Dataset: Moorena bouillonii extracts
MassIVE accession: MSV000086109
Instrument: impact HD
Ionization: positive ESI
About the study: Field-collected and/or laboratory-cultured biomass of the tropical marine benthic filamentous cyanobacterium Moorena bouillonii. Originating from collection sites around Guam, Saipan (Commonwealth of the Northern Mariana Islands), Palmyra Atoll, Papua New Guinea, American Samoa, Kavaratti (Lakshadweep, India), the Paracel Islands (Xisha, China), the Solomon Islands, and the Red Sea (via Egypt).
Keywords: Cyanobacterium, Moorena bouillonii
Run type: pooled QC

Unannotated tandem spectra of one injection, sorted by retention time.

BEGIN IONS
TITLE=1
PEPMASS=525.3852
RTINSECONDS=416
104.024 2
116.027 4
190.883 2
207.078 2
249.130 1
287.235 5
322.243 2
413.255 1
522.597 2
525.386 100
END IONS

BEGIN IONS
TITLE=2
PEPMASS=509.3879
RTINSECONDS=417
116.026 10
253.078 3
324.169 28
325.172 8
365.210 13
366.213 3
436.299 100
437.301 37
438.299 10
507.376 3
END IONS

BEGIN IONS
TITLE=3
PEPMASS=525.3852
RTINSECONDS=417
116.027 4
190.881 1
207.078 1
249.128 1
287.235 4
322.242 2
413.256 2
522.597 2
523.601 1
525.385 100
END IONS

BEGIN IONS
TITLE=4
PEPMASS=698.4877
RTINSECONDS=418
115.083 2
173.134 3
190.883 2
311.283 17
312.285 3
475.316 1
550.375 1
696.654 8
696.737 3
698.488 100
END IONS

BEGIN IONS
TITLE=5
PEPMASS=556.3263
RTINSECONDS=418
87.991 34
95.056 11
116.026 100
123.090 11
151.052 45
191.089 13
283.056 18
284.065 21
553.381 19
554.388 20
END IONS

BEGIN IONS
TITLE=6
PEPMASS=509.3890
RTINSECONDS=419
87.991 4
116.026 23
253.078 4
324.169 27
325.172 7
365.208 7
436.298 100
437.301 38
438.301 9
509.383 18
END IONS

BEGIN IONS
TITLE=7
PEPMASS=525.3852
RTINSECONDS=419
87.990 2
100.046 2
116.027 7
151.034 2
207.078 2
249.129 2
287.239 5
406.301 2
413.257 2
525.385 100
END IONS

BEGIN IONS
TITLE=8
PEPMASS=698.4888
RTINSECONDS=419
115.085 3
173.132 2
311.284 16
312.291 2
475.315 4
550.378 7
551.387 3
696.651 10
696.734 2
698.489 100
END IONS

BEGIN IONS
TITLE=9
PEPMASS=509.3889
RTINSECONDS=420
87.991 8
116.026 38
253.078 5
324.168 24
325.172 7
436.299 100
437.301 37
438.304 9
507.380 3
509.388 26
END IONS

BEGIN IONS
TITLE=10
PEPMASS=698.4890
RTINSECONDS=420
173.133 5
311.284 24
312.288 6
475.314 7
476.315 2
550.379 14
551.384 7
696.651 9
696.740 2
698.487 100
END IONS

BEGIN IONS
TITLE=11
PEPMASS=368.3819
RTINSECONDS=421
130.136 13
181.064 3
256.250 11
257.251 4
284.285 9
312.316 16
313.317 3
366.213 4
366.363 6
368.381 100
END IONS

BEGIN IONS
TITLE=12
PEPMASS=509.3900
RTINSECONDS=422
87.991 8
116.026 37
117.030 3
253.078 5
324.169 25
325.172 6
436.299 100
437.302 35
438.301 8
509.389 27
END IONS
